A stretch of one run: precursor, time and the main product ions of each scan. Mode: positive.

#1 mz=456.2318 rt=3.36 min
[129.1047, 1000] [167.0853, 878] [185.0961, 733] [226.1605, 640] [407.2376, 521] [233.1007, 466] [310.1836, 465] [217.1378, 431] [187.1495, 251] [245.1344, 213] [217.0455, 189] [70.0670, 165] [408.2418, 164] [136.0783, 146] [120.0829, 142] [102.0572, 142] [84.0830, 138] [227.1611, 136] [86.0987, 122] [140.0731, 114] [104.0553, 113] [218.0454, 103]

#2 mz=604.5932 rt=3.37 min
[203.0895, 1000] [86.0989, 905] [175.0937, 779] [233.1549, 618] [129.1048, 553] [329.1230, 508] [132.1046, 477] [181.1010, 401] [187.1474, 398] [226.1606, 391] [171.1170, 381] [301.1292, 355] [329.1899, 347] [199.1109, 333] [215.1445, 333] [70.0676, 310] [311.1156, 309] [104.0544, 296] [323.2171, 291] [330.1752, 281] [169.1362, 251] [258.1143, 232]

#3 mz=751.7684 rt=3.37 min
[203.0895, 1000] [233.1537, 690] [175.0930, 498] [640.3711, 477] [329.1897, 455] [86.0984, 404] [216.1029, 387] [316.1765, 326] [745.7639, 316] [746.0931, 279] [199.1116, 262] [215.1440, 241] [330.1758, 237] [640.8701, 226] [583.8246, 223] [641.3668, 222] [426.2437, 210] [188.1068, 194] [187.1474, 193] [181.1022, 190] [739.4205, 181] [129.1043, 178]

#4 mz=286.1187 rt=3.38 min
[163.0793, 1000] [164.0869, 875] [197.0682, 549] [135.0838, 308] [149.0632, 117] [123.0473, 92] [155.0196, 91] [165.0911, 79] [151.0614, 74] [179.0568, 71] [141.0040, 63] [169.0714, 56] [198.0715, 50] [107.0886, 49] [124.0545, 40] [139.0244, 34] [117.0728, 33] [145.0683, 27] [136.0881, 26] [199.0648, 26] [127.0236, 24] [121.0677, 23]

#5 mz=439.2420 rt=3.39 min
[230.1459, 1000] [86.0989, 989] [278.1579, 956] [306.1528, 921] [147.0470, 749] [194.1236, 743] [164.1113, 697] [336.1649, 583] [435.1988, 549] [308.1668, 473] [132.1034, 448] [212.1348, 335] [221.1354, 311] [326.1798, 309] [196.1369, 302] [354.1796, 295] [204.1075, 270] [228.1398, 260] [318.1533, 240] [279.1634, 206] [244.1000, 201] [231.1488, 190]

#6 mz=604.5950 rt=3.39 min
[86.0989, 1000] [203.0911, 593] [233.1564, 512] [175.0949, 461] [129.1056, 399] [132.1049, 353] [171.1162, 338] [329.1911, 337] [329.1263, 334] [215.1452, 309] [199.1135, 309] [311.1145, 308] [181.1011, 244] [187.1483, 240] [301.1283, 224] [281.1008, 212] [199.1872, 205] [248.0999, 203] [323.2146, 202] [104.0561, 196] [330.1807, 190] [70.0677, 187]

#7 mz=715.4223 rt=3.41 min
[228.1413, 1000] [471.2357, 851] [357.1885, 777] [244.1003, 751] [584.3234, 706] [715.4223, 466] [358.1477, 425] [200.1455, 404] [454.2086, 385] [556.3276, 303] [585.3209, 299] [472.2336, 261] [567.2967, 241] [539.3005, 239] [409.1857, 230] [86.0994, 222] [183.1181, 218] [426.2126, 214] [211.1143, 176] [698.3963, 171] [340.1606, 167] [226.0894, 154]

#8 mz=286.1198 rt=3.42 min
[163.0797, 1000] [164.0883, 821] [197.0687, 433] [135.0843, 283] [149.0638, 139] [123.0465, 134] [155.0191, 85] [151.0611, 81] [165.0917, 73] [127.0232, 51] [117.0737, 48] [198.0721, 46] [141.0033, 46] [107.0893, 42] [136.0895, 40] [124.0547, 40] [169.0761, 39] [179.0570, 37] [157.0377, 35] [105.0726, 32] [111.0303, 25] [145.0677, 23]

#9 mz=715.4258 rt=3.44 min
[228.1422, 1000] [244.1013, 748] [357.1904, 698] [471.2376, 665] [584.3263, 487] [200.1461, 377] [358.1493, 327] [715.4255, 326] [454.2092, 279] [86.0996, 259] [183.1191, 230] [556.3295, 224] [472.2348, 212] [585.3214, 200] [426.2150, 192] [409.1870, 177] [567.2972, 177] [211.1148, 175] [226.0894, 173] [539.3024, 168] [340.1631, 138] [229.1447, 136]

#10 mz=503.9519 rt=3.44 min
[229.1628, 1000] [136.0801, 310] [120.0848, 285] [129.1066, 240] [217.1406, 214] [227.1105, 176] [70.0684, 153] [199.1142, 120] [230.1658, 109] [186.1294, 99] [249.1318, 99] [249.1695, 98] [279.1449, 71] [269.1605, 70] [183.1559, 70] [245.1365, 69] [216.1319, 64] [297.1557, 63] [143.1231, 63] [86.1006, 56] [461.2900, 55] [276.1664, 53]

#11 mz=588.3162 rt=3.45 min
[263.1478, 1000] [110.0749, 344] [129.1069, 339] [169.1393, 330] [226.1631, 288] [136.0799, 228] [266.1720, 219] [120.0853, 208] [166.0922, 199] [379.7010, 196] [326.1834, 176] [70.0680, 157] [264.1503, 154] [217.1399, 153] [84.0837, 123] [197.1360, 122] [542.2582, 107] [181.1034, 104] [588.3156, 94] [233.1366, 93] [347.6986, 92] [380.2030, 91]

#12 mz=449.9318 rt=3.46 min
[217.1410, 1000] [129.1062, 983] [120.0844, 982] [227.1109, 964] [199.1148, 656] [186.1302, 526] [143.1226, 396] [245.1367, 373] [70.0682, 330] [326.1821, 255] [258.1528, 251] [72.0835, 220] [84.0840, 211] [240.1423, 185] [141.1067, 180] [276.1645, 179] [228.1131, 173] [315.1781, 162] [169.1029, 155] [147.1178, 152] [218.1446, 151] [201.1303, 148]

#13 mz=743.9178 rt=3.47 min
[658.4010, 1000] [216.1051, 825] [233.1573, 812] [329.1933, 747] [716.3462, 644] [330.1797, 546] [426.2503, 536] [243.1178, 490] [188.1093, 434] [199.1145, 397] [347.2054, 384] [86.0997, 368] [659.4053, 338] [641.3781, 331] [735.4081, 331] [181.1034, 329] [215.1465, 320] [678.3685, 299] [358.1484, 289] [132.0810, 286] [717.3494, 275] [678.8687, 266]

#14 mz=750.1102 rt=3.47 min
[169.1396, 1000] [203.0914, 978] [185.1712, 874] [226.1267, 726] [233.1576, 669] [86.0994, 569] [197.1347, 549] [354.2264, 542] [524.3376, 526] [425.2655, 523] [201.0941, 505] [200.1104, 496] [640.3784, 472] [329.1932, 450] [216.1055, 421] [213.1660, 409] [175.0952, 365] [218.1216, 354] [745.7707, 349] [316.1804, 333] [330.1779, 323] [746.1046, 302]

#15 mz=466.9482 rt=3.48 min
[136.0801, 1000] [226.1268, 385] [129.1065, 297] [389.1954, 183] [120.0840, 177] [181.1030, 160] [292.1383, 144] [147.1170, 132] [198.1307, 127] [86.0998, 118] [115.0911, 108] [247.1149, 99] [137.0829, 97] [264.1417, 92] [84.0833, 89] [240.1442, 86] [423.2751, 86] [260.2046, 85] [239.1606, 84] [147.0483, 81] [70.0676, 74] [227.1272, 70]

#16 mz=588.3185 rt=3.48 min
[378.2159, 1000] [233.1363, 761] [261.1320, 478] [281.1588, 424] [136.0797, 183] [379.2186, 143] [185.1709, 129] [166.0924, 101] [263.1475, 99] [129.1069, 97] [70.0679, 88] [234.1392, 84] [120.0834, 77] [262.1354, 69] [282.1639, 69] [180.1094, 66] [299.2185, 52] [226.1637, 42] [279.1424, 42] [183.1548, 40] [303.1836, 39] [169.1387, 38]

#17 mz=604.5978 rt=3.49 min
[86.0995, 1000] [203.0910, 733] [175.0950, 605] [329.1277, 470] [233.1566, 461] [129.1061, 454] [132.1057, 407] [171.1184, 342] [199.1142, 342] [311.1166, 317] [187.1495, 316] [70.0682, 315] [181.1025, 288] [248.1036, 287] [215.1456, 285] [301.1316, 283] [329.1920, 268] [226.1609, 254] [281.1047, 232] [330.1784, 202] [104.0562, 187] [216.1041, 184]

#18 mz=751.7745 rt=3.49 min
[203.0914, 1000] [585.3425, 606] [233.1572, 558] [640.3765, 482] [355.1739, 434] [226.1258, 397] [329.1930, 390] [175.0953, 376] [216.1045, 375] [86.0993, 349] [316.1797, 305] [745.7680, 296] [426.2495, 291] [454.2447, 283] [188.1092, 267] [640.8769, 262] [746.1014, 260] [330.1782, 244] [199.1141, 238] [641.3754, 232] [739.4269, 229] [746.4344, 223]

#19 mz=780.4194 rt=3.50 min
[415.2322, 1000] [284.1330, 377] [416.2349, 238] [155.0861, 132] [243.1413, 116] [397.2215, 70] [256.1370, 66] [285.1354, 56] [417.2381, 45] [318.1768, 44] [514.3047, 41] [261.1525, 38] [187.0770, 37] [302.1443, 34] [197.1352, 27] [86.0993, 23] [132.1053, 22] [496.7548, 20] [369.2247, 19] [127.0903, 18] [228.1413, 17] [300.1661, 17]

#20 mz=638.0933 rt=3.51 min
[263.1477, 1000] [226.1619, 334] [129.1061, 292] [173.0970, 243] [169.1387, 242] [201.0933, 203] [136.0797, 200] [70.0684, 195] [264.1508, 183] [197.1356, 149] [104.0560, 129] [326.1818, 116] [217.1401, 112] [266.1690, 106] [314.1268, 106] [102.0584, 96] [175.0947, 95] [120.0841, 90] [332.1380, 89] [181.1040, 87] [84.0830, 74] [110.0737, 74]

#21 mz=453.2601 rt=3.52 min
[322.1982, 1000] [435.2857, 815] [305.1704, 688] [200.1441, 633] [216.1044, 631] [288.2115, 541] [86.0994, 531] [175.1243, 529] [102.0579, 498] [199.0769, 490] [244.1009, 480] [157.0663, 457] [253.1732, 402] [181.0656, 389] [226.0894, 354] [171.0815, 352] [120.0839, 297] [227.0728, 286] [87.0581, 284] [401.3017, 266] [84.0472, 262] [112.0905, 258]

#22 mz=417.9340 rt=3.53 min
[136.0793, 1000] [129.1056, 806] [230.1567, 356] [329.2294, 309] [183.1544, 299] [239.1570, 277] [256.1762, 219] [233.1351, 191] [188.0767, 172] [70.0679, 167] [84.0834, 147] [235.1519, 145] [311.2180, 145] [254.1582, 142] [275.1582, 140] [137.0829, 118] [321.1660, 112] [369.2607, 111] [86.0992, 108] [212.1471, 106] [261.1328, 97] [210.1665, 96]

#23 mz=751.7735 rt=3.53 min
[489.2503, 1000] [263.1469, 701] [326.1817, 522] [261.1310, 422] [360.2032, 277] [490.2533, 270] [233.1364, 259] [197.1342, 223] [166.0912, 175] [461.2541, 168] [203.0909, 145] [169.1385, 143] [392.1944, 137] [588.3224, 125] [136.0797, 123] [585.3448, 122] [209.0986, 120] [374.1820, 109] [355.1725, 107] [327.1831, 99] [264.1499, 99] [226.1251, 79]

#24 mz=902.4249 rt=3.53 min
[415.2469, 1000] [211.1500, 330] [794.3785, 316] [205.1036, 265] [416.2501, 247] [794.8788, 243] [183.1548, 240] [188.0757, 239] [779.3729, 201] [795.3807, 164] [779.8751, 147] [318.1899, 147] [780.3730, 95] [159.0969, 80] [795.8817, 69] [740.3702, 68] [546.2915, 57] [785.8698, 57] [678.3301, 54] [692.3328, 53] [253.0898, 53] [785.3721, 50]

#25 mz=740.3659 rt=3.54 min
[188.0758, 1000] [415.2466, 914] [183.1544, 592] [205.1031, 587] [211.1500, 510] [318.1905, 275] [416.2497, 271] [159.0960, 251] [581.7733, 159] [189.0796, 134] [256.1001, 126] [582.2750, 106] [104.0557, 99] [146.0640, 98] [129.1057, 90] [70.0679, 83] [102.0580, 82] [206.1060, 74] [573.2687, 73] [475.1931, 71] [184.1572, 70] [604.2393, 70]

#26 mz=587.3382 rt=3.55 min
[436.2435, 1000] [266.1324, 335] [408.2473, 297] [323.1552, 286] [437.2463, 261] [175.1234, 217] [110.0743, 197] [226.1254, 177] [244.1001, 154] [515.3459, 154] [355.1723, 136] [155.0967, 122] [86.0992, 108] [305.1443, 96] [288.2117, 92] [358.1464, 87] [115.0896, 86] [102.0579, 85] [271.1837, 84] [249.1053, 83] [228.1402, 82] [395.7094, 77]

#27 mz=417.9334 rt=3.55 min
[136.0794, 1000] [129.1055, 952] [230.1566, 372] [329.2275, 313] [183.1545, 308] [239.1580, 300] [188.0758, 274] [84.0841, 192] [233.1360, 184] [70.0680, 181] [275.1577, 180] [256.1759, 159] [311.2158, 158] [205.1035, 150] [254.1574, 131] [235.1520, 125] [321.1666, 114] [338.1927, 114] [86.0992, 99] [261.1320, 99] [91.0565, 92] [137.0818, 88]

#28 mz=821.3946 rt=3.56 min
[415.2467, 1000] [188.0759, 473] [211.1505, 456] [183.1544, 425] [205.1030, 384] [416.2499, 278] [794.8798, 261] [794.3773, 258] [318.1914, 210] [795.3794, 176] [779.8723, 166] [779.3722, 165] [159.0959, 126] [780.3774, 104] [546.2924, 94] [692.3295, 79] [104.0560, 73] [635.7856, 72] [195.0822, 71] [212.1539, 70] [382.1361, 66] [189.0791, 66]

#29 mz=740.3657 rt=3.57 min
[188.0759, 1000] [415.2465, 839] [183.1544, 601] [205.1032, 555] [211.1501, 497] [318.1907, 270] [159.0961, 262] [416.2495, 247] [581.7731, 141] [189.0795, 133] [256.1003, 116] [104.0556, 97] [129.1055, 94] [582.2746, 93] [146.0639, 92] [70.0679, 81] [102.0576, 81] [206.1060, 78] [184.1576, 74] [573.2701, 72] [462.2516, 70] [212.1531, 70]

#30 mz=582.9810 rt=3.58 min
[263.1469, 1000] [110.0743, 444] [226.1614, 340] [129.1059, 281] [169.1381, 274] [266.1690, 219] [395.2155, 193] [264.1500, 177] [70.0679, 171] [526.2601, 159] [377.2048, 154] [326.1807, 153] [197.1340, 143] [217.1397, 121] [136.0793, 120] [371.7003, 111] [166.0908, 95] [274.1614, 91] [579.8096, 88] [181.1023, 88] [389.2305, 87] [245.1355, 82]

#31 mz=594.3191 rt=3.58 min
[263.1469, 1000] [226.1618, 625] [173.0970, 445] [201.0919, 419] [129.1057, 401] [169.1382, 294] [136.0790, 285] [70.0677, 221] [314.1257, 218] [266.1688, 199] [231.1299, 192] [264.1494, 190] [217.1398, 186] [104.0558, 181] [102.0581, 155] [155.0872, 153] [332.1370, 148] [197.1339, 139] [120.0843, 138] [110.0744, 138] [326.1801, 130] [181.1013, 120]

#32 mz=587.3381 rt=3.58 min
[436.2431, 1000] [110.0745, 555] [263.1459, 397] [266.1317, 308] [408.2464, 295] [323.1560, 286] [437.2451, 278] [129.1061, 240] [175.1237, 236] [226.1252, 233] [264.1497, 230] [226.1606, 191] [86.0989, 188] [70.0676, 167] [515.3467, 159] [169.1381, 154] [115.0895, 150] [155.0974, 149] [266.1677, 146] [244.0995, 136] [102.0564, 128] [355.1728, 124]

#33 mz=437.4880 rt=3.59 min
[110.0744, 1000] [129.1054, 786] [136.0794, 684] [226.1612, 591] [120.0843, 562] [70.0679, 398] [377.2035, 325] [395.2159, 320] [266.1687, 308] [274.1616, 306] [263.1467, 295] [254.1569, 257] [169.1384, 239] [217.1382, 216] [102.0579, 211] [371.7016, 205] [389.2292, 204] [84.0470, 164] [312.1615, 157] [84.0831, 153] [155.0972, 148] [248.1585, 148]

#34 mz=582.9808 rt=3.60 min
[263.1465, 1000] [110.0740, 439] [226.1615, 344] [129.1056, 298] [169.1383, 269] [266.1688, 219] [70.0679, 193] [395.2160, 189] [264.1492, 180] [526.2596, 167] [197.1339, 146] [377.2040, 145] [326.1804, 144] [136.0796, 136] [120.0840, 128] [371.7006, 118] [217.1392, 116] [166.0906, 96] [181.1023, 93] [389.2302, 91] [579.8104, 86] [245.1354, 82]

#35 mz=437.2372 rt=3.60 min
[110.0743, 1000] [129.1059, 679] [136.0790, 614] [226.1617, 558] [120.0837, 487] [70.0678, 394] [274.1616, 337] [377.2049, 335] [266.1692, 315] [263.1462, 286] [254.1580, 265] [217.1395, 254] [395.2152, 238] [371.7013, 224] [102.0584, 195] [169.1389, 189] [84.0835, 175] [240.1356, 172] [389.2292, 147] [245.1360, 142] [84.0471, 137] [155.0971, 136]

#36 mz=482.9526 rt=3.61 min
[129.1059, 1000] [227.1094, 937] [120.0844, 795] [217.1401, 791] [199.1128, 579] [186.1295, 344] [143.1213, 321] [70.0675, 299] [326.1802, 298] [245.1350, 285] [240.1415, 273] [246.1873, 224] [462.2473, 205] [72.0835, 178] [218.1426, 165] [228.1109, 160] [84.0836, 158] [128.1105, 152] [333.2018, 148] [171.1176, 138] [169.1012, 92] [188.0762, 90]

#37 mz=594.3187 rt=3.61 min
[263.1469, 1000] [226.1621, 558] [201.0929, 361] [129.1048, 328] [173.0966, 315] [169.1381, 288] [136.0792, 282] [70.0682, 200] [314.1259, 186] [264.1490, 174] [266.1674, 171] [217.1401, 165] [104.0557, 158] [110.0735, 150] [231.1302, 148] [102.0589, 139] [155.0877, 136] [332.1351, 132] [120.0839, 112] [197.1354, 112] [326.1796, 102] [181.1025, 97]

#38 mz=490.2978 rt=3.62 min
[120.0837, 1000] [226.1244, 491] [191.1227, 312] [389.1926, 241] [219.1183, 209] [198.1288, 136] [147.1164, 110] [121.0869, 97] [136.0788, 94] [115.0894, 94] [423.2718, 91] [86.0990, 83] [260.2036, 78] [264.1406, 75] [227.1274, 68] [390.1953, 55] [249.1661, 55] [130.0892, 54] [129.1050, 54] [192.1261, 51] [243.1765, 47] [247.1138, 46]

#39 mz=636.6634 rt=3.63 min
[263.1459, 1000] [226.1607, 294] [169.1381, 226] [217.1390, 172] [264.1485, 166] [70.0678, 163] [326.1797, 158] [129.1048, 153] [197.1335, 151] [136.0797, 122] [120.0834, 116] [219.1384, 103] [245.1357, 98] [166.0901, 85] [209.0977, 84] [132.1051, 80] [374.1896, 78] [328.1763, 74] [110.0747, 72] [254.1213, 70] [389.2284, 57] [181.1015, 57]

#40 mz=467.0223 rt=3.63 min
[120.0835, 1000] [136.0793, 368] [245.1230, 329] [217.1399, 265] [226.1251, 242] [129.1047, 209] [110.0747, 202] [70.0677, 198] [229.1610, 138] [246.1261, 122] [191.1240, 120] [169.1387, 119] [84.0839, 105] [201.1283, 102] [342.1922, 100] [455.2778, 100] [155.0866, 99] [198.1301, 97] [264.1429, 97] [389.1911, 96] [121.0846, 95] [86.0997, 92]

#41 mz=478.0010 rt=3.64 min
[226.1614, 1000] [129.1052, 921] [136.0791, 784] [70.0677, 756] [263.1465, 675] [120.0829, 574] [217.1391, 395] [102.0570, 393] [243.1767, 325] [110.0733, 299] [231.1297, 298] [254.1576, 290] [173.0973, 288] [169.1380, 275] [314.1249, 240] [84.0473, 219] [84.0828, 208] [389.2274, 199] [266.1663, 188] [104.0550, 184] [245.1362, 168] [155.0871, 165]

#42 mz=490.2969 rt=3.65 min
[120.0832, 1000] [226.1239, 412] [191.1216, 269] [389.1917, 177] [198.1282, 173] [219.1177, 173] [86.0984, 123] [136.0788, 111] [147.1159, 107] [121.0862, 96] [260.2019, 92] [423.2706, 87] [115.0883, 86] [70.0682, 81] [249.1669, 68] [130.0900, 68] [264.1416, 64] [227.1255, 64] [243.1764, 60] [390.1937, 54] [129.1050, 50] [192.1249, 46]

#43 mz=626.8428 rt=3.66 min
[217.1378, 1000] [227.1082, 877] [216.1282, 870] [326.1784, 835] [136.0792, 815] [221.1333, 728] [245.1345, 679] [269.1565, 617] [204.1385, 577] [351.2125, 571] [584.8199, 536] [249.1291, 520] [249.1645, 469] [585.3250, 461] [120.0831, 412] [279.1413, 387] [624.0493, 353] [334.1841, 350] [251.1453, 338] [199.1125, 332] [600.3268, 319] [471.2340, 301]

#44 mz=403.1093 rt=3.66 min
[192.1063, 1000] [206.1209, 876] [182.0316, 588] [205.1139, 547] [207.1286, 383] [238.0960, 165] [181.0243, 163] [209.0678, 158] [193.1070, 151] [149.0502, 141] [150.0575, 84] [183.0324, 73] [191.0963, 67] [208.1301, 67] [190.0906, 56] [211.0831, 51] [204.1051, 49] [163.0777, 44] [164.0791, 44] [249.1059, 39] [244.1657, 31] [144.0857, 28]

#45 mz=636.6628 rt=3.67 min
[263.1458, 1000] [226.1600, 556] [169.1369, 504] [132.1050, 446] [219.1390, 436] [217.1380, 425] [129.1048, 397] [326.1807, 353] [70.0681, 327] [110.0741, 319] [120.0835, 312] [245.1353, 311] [197.1330, 297] [328.1751, 283] [136.0794, 257] [216.1015, 249] [84.0461, 223] [199.0751, 208] [102.0589, 201] [101.0738, 201] [173.1329, 191] [266.1663, 184]

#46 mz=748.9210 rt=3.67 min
[284.1310, 1000] [514.3011, 594] [397.2168, 346] [369.2210, 246] [155.0856, 217] [515.3032, 190] [256.1359, 168] [231.1747, 154] [86.0991, 147] [657.3375, 147] [285.1343, 131] [492.2744, 107] [188.0744, 105] [415.2381, 97] [215.1435, 95] [102.0567, 78] [496.2909, 76] [383.2034, 71] [398.2211, 70] [205.1032, 70] [263.1435, 69] [229.1577, 67]

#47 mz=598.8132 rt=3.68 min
[110.0738, 1000] [226.1599, 844] [217.1383, 823] [132.1043, 778] [219.1394, 732] [266.1667, 665] [129.1046, 606] [245.1335, 559] [169.1369, 480] [526.2569, 474] [395.2126, 458] [328.1730, 418] [371.6974, 404] [231.1044, 392] [136.0789, 382] [326.1787, 370] [385.6950, 354] [377.2030, 354] [120.0827, 351] [197.1323, 316] [579.8052, 304] [173.1321, 302]

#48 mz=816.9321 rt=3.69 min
[233.1336, 1000] [731.8784, 840] [732.3801, 826] [261.1299, 549] [732.8812, 513] [143.1202, 507] [613.8173, 398] [166.0896, 361] [614.3195, 297] [575.3323, 282] [339.2108, 260] [347.1793, 257] [284.1299, 243] [365.1913, 241] [171.1163, 240] [649.3367, 229] [649.8372, 209] [601.8170, 207] [237.1280, 195] [444.7155, 195] [483.7561, 182] [493.2430, 177]

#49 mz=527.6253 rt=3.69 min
[229.1596, 1000] [155.0847, 546] [127.0888, 329] [284.1331, 212] [436.2399, 151] [186.1274, 145] [230.1620, 90] [227.1064, 90] [120.0828, 86] [397.2180, 85] [70.0676, 83] [217.1376, 74] [266.1292, 65] [302.1571, 54] [323.1538, 53] [408.2461, 52] [351.2098, 47] [132.1048, 45] [274.1602, 45] [219.1384, 43] [369.2201, 42] [110.0727, 42]

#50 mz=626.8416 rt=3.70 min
[120.0835, 1000] [219.1543, 488] [624.0482, 459] [217.1379, 449] [227.1079, 364] [199.1121, 237] [129.1044, 234] [247.1499, 234] [245.1341, 199] [326.1790, 191] [623.0470, 187] [136.0779, 171] [234.1507, 154] [121.0873, 133] [169.1015, 128] [213.1635, 122] [221.1333, 109] [141.1048, 108] [216.1305, 107] [70.0681, 103] [201.1263, 102] [218.1389, 98]

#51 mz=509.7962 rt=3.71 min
[244.0965, 1000] [86.0980, 875] [183.1152, 797] [228.1372, 614] [435.2788, 606] [322.1927, 587] [200.1420, 551] [305.1659, 448] [211.1110, 404] [216.1008, 361] [358.1413, 344] [253.1703, 306] [226.0852, 290] [357.1830, 257] [288.2072, 241] [141.1040, 205] [341.1152, 199] [175.1208, 195] [401.2941, 175] [409.1778, 165] [155.1202, 163] [436.2807, 157]

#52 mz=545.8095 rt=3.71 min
[217.1367, 1000] [227.1061, 997] [326.1763, 591] [351.2088, 501] [245.1321, 402] [204.1369, 383] [120.0824, 333] [199.1106, 329] [143.1197, 314] [450.2790, 205] [460.7545, 198] [338.6920, 181] [70.0671, 174] [473.2472, 168] [218.1409, 168] [374.1774, 159] [129.1036, 146] [228.1086, 145] [461.2563, 144] [171.1142, 140] [445.2520, 137] [147.1143, 122]

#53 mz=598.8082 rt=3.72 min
[226.1590, 1000] [217.1368, 999] [110.0729, 877] [129.1040, 751] [132.1041, 699] [245.1325, 659] [219.1383, 604] [266.1647, 589] [169.1364, 569] [120.0827, 521] [526.2533, 517] [395.2105, 512] [86.0976, 434] [371.6962, 434] [328.1714, 390] [102.0562, 382] [231.1017, 378] [84.0459, 376] [326.1762, 369] [377.1972, 365] [70.0674, 363] [385.6935, 360]

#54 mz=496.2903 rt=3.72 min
[136.0773, 1000] [193.1000, 675] [175.1217, 215] [258.1112, 142] [137.0808, 124] [86.0981, 124] [371.1989, 123] [271.1823, 107] [221.0949, 105] [288.2091, 105] [194.1031, 98] [215.1433, 92] [401.2935, 87] [240.1008, 82] [243.1371, 70] [214.1585, 69] [147.0781, 55] [158.0946, 50] [353.1852, 48] [129.0682, 47] [101.0725, 45] [242.1535, 42]

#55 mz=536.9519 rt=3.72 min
[263.1431, 1000] [129.1033, 493] [226.1578, 428] [169.1365, 318] [136.0777, 310] [120.0816, 250] [217.1372, 235] [84.0826, 234] [70.0666, 231] [389.1924, 205] [240.1373, 190] [186.1270, 169] [245.1322, 167] [264.1451, 160] [326.1765, 147] [284.1292, 144] [197.1309, 125] [371.1820, 119] [181.1006, 108] [181.1346, 100] [166.0889, 93] [209.0953, 88]

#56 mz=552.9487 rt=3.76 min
[120.0788, 1000] [219.1459, 501] [227.0991, 366] [217.1300, 292] [129.0996, 256] [247.1401, 207] [199.1049, 196] [169.0944, 160] [345.1761, 145] [141.1001, 143] [327.1665, 138] [264.1187, 130] [186.1206, 128] [245.1246, 127] [326.1656, 119] [297.1543, 119] [444.2071, 118] [70.0649, 108] [121.0824, 94] [228.1004, 89] [220.1484, 87] [461.2656, 85]

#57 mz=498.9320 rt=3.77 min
[120.0788, 1000] [219.1457, 441] [217.1301, 301] [227.0991, 299] [129.1000, 298] [247.1405, 186] [186.1209, 168] [169.0945, 167] [199.1047, 146] [141.0997, 146] [245.1245, 126] [326.1662, 120] [461.2654, 118] [121.0819, 100] [467.2493, 91] [258.1407, 87] [220.1488, 74] [276.1512, 73] [70.0648, 72] [462.2292, 60] [467.7509, 56] [333.1863, 56]

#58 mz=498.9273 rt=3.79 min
[120.0777, 1000] [219.1439, 387] [129.0989, 295] [227.0973, 290] [217.1283, 280] [247.1383, 171] [186.1193, 160] [169.0929, 153] [199.1030, 153] [141.0985, 138] [245.1227, 112] [461.2616, 107] [121.0808, 107] [326.1638, 106] [258.1390, 91] [70.0642, 89] [467.2456, 71] [220.1469, 64] [276.1487, 59] [84.0792, 51] [462.2255, 50] [333.1830, 49]

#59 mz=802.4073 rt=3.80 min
[436.2204, 1000] [736.8613, 400] [790.3659, 400] [737.3634, 389] [395.6877, 368] [244.0869, 365] [623.3004, 335] [445.2193, 292] [266.1184, 286] [228.1285, 251] [623.8013, 245] [437.2230, 243] [408.2259, 242] [200.1347, 228] [471.2101, 226] [358.1277, 211] [737.8654, 205] [226.1137, 201] [86.0947, 198] [355.1539, 195] [245.1797, 187] [185.1605, 187]

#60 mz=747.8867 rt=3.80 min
[219.1436, 1000] [247.1380, 847] [120.0776, 580] [217.1284, 564] [747.8866, 372] [263.1328, 333] [589.3026, 323] [624.8206, 285] [245.1225, 280] [467.2456, 276] [625.3225, 253] [227.0966, 249] [589.8040, 239] [326.1635, 227] [169.0928, 225] [318.1739, 222] [467.7458, 178] [608.3265, 159] [220.1468, 144] [248.1412, 140] [461.2617, 137] [129.0989, 127]

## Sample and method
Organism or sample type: Mus musculus
MS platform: impact
Study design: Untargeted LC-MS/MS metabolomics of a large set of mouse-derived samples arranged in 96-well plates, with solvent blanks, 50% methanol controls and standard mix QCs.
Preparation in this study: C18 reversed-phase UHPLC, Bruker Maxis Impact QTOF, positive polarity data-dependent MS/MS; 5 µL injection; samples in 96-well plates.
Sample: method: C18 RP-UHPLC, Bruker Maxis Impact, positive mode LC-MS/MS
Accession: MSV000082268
